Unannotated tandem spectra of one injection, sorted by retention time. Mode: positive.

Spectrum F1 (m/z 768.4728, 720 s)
Mass,Relative
184.074,1000
164.008,905
729.481,709
766.526,385
729.625,300
125.003,297
167.981,293
101.073,290
627.537,275
216.925,266
609.511,260
124.087,238
708.448,238
298.313,229
445.077,229
102.074,223
109.075,223
108.077,220
220.168,220
120.966,217
145.994,208
185.088,208

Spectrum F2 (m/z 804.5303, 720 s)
Mass,Relative
184.073,1000
523.604,294
621.488,198
522.594,192
745.469,191
144.121,122
387.301,122
140.081,117
202.047,116
627.443,116
746.476,113
249.172,110
612.585,107
801.903,106
146.982,104
185.064,98
290.898,94
622.482,93
188.095,90
143.082,89
102.066,88
128.080,88

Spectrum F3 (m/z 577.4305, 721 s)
Mass,Relative
282.316,1000
254.284,667
492.547,196
394.451,181
255.285,147
522.594,136
383.314,127
120.987,126
299.222,126
493.549,120
124.091,119
272.200,116
575.465,109
575.501,109
283.321,108
523.529,106
198.920,102
284.292,101
229.015,98
467.415,98
492.918,97
123.048,95

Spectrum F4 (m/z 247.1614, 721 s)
Mass,Relative
124.087,1000
148.088,271
125.089,252
107.061,118
165.117,68
135.089,66
160.109,66
130.075,64
226.114,56
137.093,56
118.054,54
163.095,54
202.112,54
149.087,53
124.115,51
122.083,48
162.105,45
96.041,44
123.088,44
136.090,44
170.095,44
191.104,44

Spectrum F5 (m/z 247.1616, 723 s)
Mass,Relative
124.087,1000
148.087,349
107.061,108
125.090,78
163.100,75
217.067,61
162.104,58
124.049,56
165.115,54
160.082,53
205.108,52
149.091,49
161.064,46
186.104,45
159.086,44
202.141,44
108.064,42
128.049,42
179.921,41
172.084,37
146.070,37
126.085,36

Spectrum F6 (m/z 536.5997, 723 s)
Mass,Relative
282.316,1000
254.286,868
492.553,708
483.533,452
255.292,445
283.281,352
482.519,335
212.249,324
380.426,320
149.020,317
324.361,313
529.895,313
281.300,302
242.287,292
284.290,278
352.363,271
411.208,267
264.268,263
534.744,256
147.120,242
357.172,242
111.117,238

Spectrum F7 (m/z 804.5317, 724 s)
Mass,Relative
184.074,1000
621.480,349
745.479,326
622.488,164
746.476,136
144.113,98
523.594,88
146.982,86
599.518,81
522.600,72
744.491,65
747.483,64
599.570,58
623.487,56
361.290,54
279.276,52
581.500,52
599.491,52
101.068,51
240.234,50
217.102,49
264.271,49

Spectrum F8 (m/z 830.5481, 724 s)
Mass,Relative
184.074,1000
771.492,629
647.499,584
165.116,462
146.982,402
166.115,355
768.484,288
772.500,276
645.489,199
274.877,182
523.602,182
827.515,162
648.502,156
649.822,154
364.840,150
454.888,150
167.087,148
185.078,138
769.489,138
522.596,134
828.542,134
770.489,132

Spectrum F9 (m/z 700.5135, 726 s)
Mass,Relative
184.074,1000
337.276,458
338.280,177
364.258,152
237.220,98
306.277,83
560.506,79
97.063,75
262.229,72
697.646,71
337.347,69
340.297,68
363.251,68
120.963,67
311.292,66
216.925,65
431.120,63
161.135,60
109.098,59
335.251,59
339.297,59
221.217,59

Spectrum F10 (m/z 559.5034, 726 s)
Mass,Relative
231.150,1000
557.420,974
315.191,909
235.139,896
375.263,870
141.077,844
293.317,844
513.334,831
415.368,818
187.109,779
447.812,779
511.543,779
134.069,766
557.515,740
363.247,727
175.953,701
208.885,688
252.928,688
269.243,688
250.247,649
191.189,636
150.099,610

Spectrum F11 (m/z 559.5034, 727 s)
Mass,Relative
263.161,1000
443.321,704
494.252,674
265.252,637
499.382,570
258.290,563
557.483,519
218.129,504
301.212,474
557.849,474
329.202,459
175.134,452
133.065,437
288.161,437
305.114,437
519.085,415
541.506,393
125.087,370
230.129,370
133.088,356
191.002,356
227.030,356

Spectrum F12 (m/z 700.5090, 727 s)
Mass,Relative
184.075,1000
337.275,641
364.259,201
338.278,186
279.270,138
559.515,101
165.114,97
335.265,95
311.259,91
234.162,88
447.299,86
219.205,81
463.349,81
279.233,80
280.280,73
261.258,68
221.229,67
183.095,64
264.234,63
274.228,63
130.098,62
447.177,62

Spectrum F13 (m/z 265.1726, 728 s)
Mass,Relative
165.114,1000
124.086,205
220.207,176
148.089,167
98.986,158
121.062,147
223.164,140
263.245,140
249.100,129
136.087,127
248.035,127
223.102,122
205.134,120
236.122,118
173.064,116
180.113,114
182.090,111
220.183,100
260.118,96
145.065,94
161.979,91
239.132,91

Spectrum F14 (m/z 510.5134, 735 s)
Mass,Relative
508.580,1000
464.519,784
254.284,628
465.523,254
282.317,157
240.270,153
255.290,145
268.304,138
226.252,130
466.524,123
101.069,104
228.233,95
252.266,90
508.436,90
172.134,85
454.492,85
247.074,84
275.112,82
310.353,77
283.335,75
445.380,73
492.513,73

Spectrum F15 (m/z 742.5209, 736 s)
Mass,Relative
184.074,1000
164.007,254
703.462,242
602.527,203
362.272,145
681.509,123
342.862,120
299.686,109
601.526,109
162.960,107
221.193,102
269.230,101
182.020,100
378.281,98
306.279,97
319.274,97
294.954,90
488.241,90
93.074,88
704.457,88
187.088,87
287.237,87

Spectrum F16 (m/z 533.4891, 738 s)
Mass,Relative
531.467,1000
531.355,968
125.110,800
268.266,779
225.076,748
268.305,748
308.325,716
355.255,716
464.529,705
165.114,684
466.350,684
109.102,674
405.183,663
135.001,631
202.116,621
215.173,589
221.138,579
454.388,579
489.319,568
531.394,568
329.199,558
479.138,558

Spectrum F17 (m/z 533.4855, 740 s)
Mass,Relative
162.995,1000
156.116,775
164.922,748
531.450,712
130.159,685
531.393,685
207.098,667
121.065,622
135.073,613
299.328,595
399.317,586
135.006,577
296.298,577
227.129,550
492.367,541
364.400,532
281.303,514
220.954,505
270.321,505
531.168,505
531.558,505
455.834,496

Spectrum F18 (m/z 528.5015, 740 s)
Mass,Relative
525.604,1000
526.612,149
282.318,122
524.609,98
255.295,94
199.228,81
256.269,80
461.036,78
526.395,78
523.247,77
525.481,74
135.093,73
247.171,67
428.226,67
258.828,66
283.318,66
272.293,63
175.097,62
198.222,61
244.161,61
264.857,60
351.174,60

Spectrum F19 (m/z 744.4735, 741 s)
Mass,Relative
184.073,1000
703.463,758
164.009,607
601.523,494
606.492,384
145.994,313
225.132,288
605.487,281
705.466,212
704.480,170
167.982,167
147.112,157
584.532,146
168.114,139
602.515,139
184.853,137
282.251,131
123.114,129
239.233,129
522.597,129
120.967,127
182.028,122

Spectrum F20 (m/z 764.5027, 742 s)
Mass,Relative
184.072,1000
164.010,428
185.083,259
167.071,251
102.078,235
135.121,230
125.001,212
120.968,209
764.497,206
315.110,204
598.543,198
707.460,193
627.531,177
621.411,175
703.458,172
717.490,172
385.273,170
721.324,167
206.886,162
583.525,159
623.501,159
125.094,157

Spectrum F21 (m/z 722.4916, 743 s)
Mass,Relative
361.274,1000
164.009,801
679.464,762
364.260,414
680.469,400
362.278,272
279.268,267
330.278,241
337.275,236
146.001,207
386.240,204
559.507,196
269.223,195
120.965,181
139.117,172
237.220,168
133.101,161
339.300,161
96.092,159
203.179,159
438.291,151
185.078,141

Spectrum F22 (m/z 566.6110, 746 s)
Mass,Relative
264.269,1000
282.314,519
265.274,256
282.279,190
252.267,173
510.560,125
520.581,97
521.589,75
283.316,75
253.264,69
452.489,67
236.237,57
268.303,55
283.283,55
548.528,54
255.277,51
333.215,50
297.334,49
264.224,48
254.285,47
238.265,47
286.317,45

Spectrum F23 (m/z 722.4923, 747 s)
Mass,Relative
361.274,1000
164.009,819
679.462,662
722.499,493
362.277,484
337.274,394
680.473,334
585.522,276
279.269,265
184.073,261
364.267,255
589.478,255
145.998,236
581.492,223
119.086,209
177.160,202
390.275,196
120.965,186
158.971,186
123.116,178
269.222,177
269.132,175

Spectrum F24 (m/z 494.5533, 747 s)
Mass,Relative
135.003,1000
452.480,750
234.895,651
390.175,629
183.063,614
294.940,583
125.134,561
456.360,545
270.249,500
454.472,500
163.000,492
281.103,477
441.824,477
136.070,470
101.070,439
445.283,432
230.132,424
408.451,424
438.478,424
179.180,417
403.835,417
459.820,417

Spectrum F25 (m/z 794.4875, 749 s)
Mass,Relative
184.073,1000
167.980,162
522.598,159
176.996,153
523.534,153
665.517,153
124.998,141
386.269,130
185.086,128
305.864,128
523.596,128
146.981,127
186.080,127
137.062,125
668.488,123
726.578,121
164.008,119
203.058,119
521.289,112
257.253,107
792.528,102
792.571,102

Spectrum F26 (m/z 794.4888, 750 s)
Mass,Relative
184.074,1000
164.009,173
139.013,130
792.604,130
733.489,126
727.570,120
588.530,116
146.982,107
186.076,103
230.993,99
167.017,95
619.485,93
249.154,91
715.414,85
146.000,84
124.086,83
521.457,83
158.964,80
136.087,78
527.417,78
609.460,78
668.505,78

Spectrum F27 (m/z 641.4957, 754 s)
Mass,Relative
520.594,1000
303.226,798
282.317,702
582.637,702
639.537,669
365.156,629
523.607,613
130.098,589
621.600,573
251.154,549
271.096,549
124.086,524
262.255,516
233.077,508
307.267,508
362.278,492
282.291,484
360.256,484
105.067,476
315.190,468
271.247,460
299.052,444

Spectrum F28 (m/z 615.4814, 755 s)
Mass,Relative
264.270,1000
216.920,383
151.153,325
252.273,321
288.245,307
135.121,274
570.562,270
287.078,266
120.987,259
571.456,259
298.901,256
331.207,252
516.741,244
226.958,241
283.090,241
350.965,241
277.173,234
361.268,234
545.288,234
170.162,230
236.229,230
304.236,230

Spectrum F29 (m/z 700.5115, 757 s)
Mass,Relative
337.275,1000
184.076,810
338.278,505
364.261,217
279.267,181
559.509,126
339.285,123
280.268,122
149.138,108
97.067,99
337.317,99
107.088,98
157.014,96
153.124,93
698.639,90
185.074,86
311.292,85
182.028,83
235.252,83
111.117,79
312.307,78
569.276,76

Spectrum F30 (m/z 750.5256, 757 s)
Mass,Relative
361.274,1000
164.007,724
390.281,398
362.277,369
387.286,326
748.523,279
705.476,255
305.283,250
184.073,214
611.540,167
131.083,161
159.110,146
279.269,133
523.620,133
203.180,122
388.293,122
391.274,122
194.123,117
607.501,115
360.271,112
129.056,109
747.843,109

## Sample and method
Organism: Homo sapiens
Acquired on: maXis
Method: maXis qTOF, positive mode
Material: sputum
Extract: ethyl acetate then methanol
Clinical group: cystic fibrosis
Study: 4y longitudinal
Keywords: cystic fibrosis, sputum
Repository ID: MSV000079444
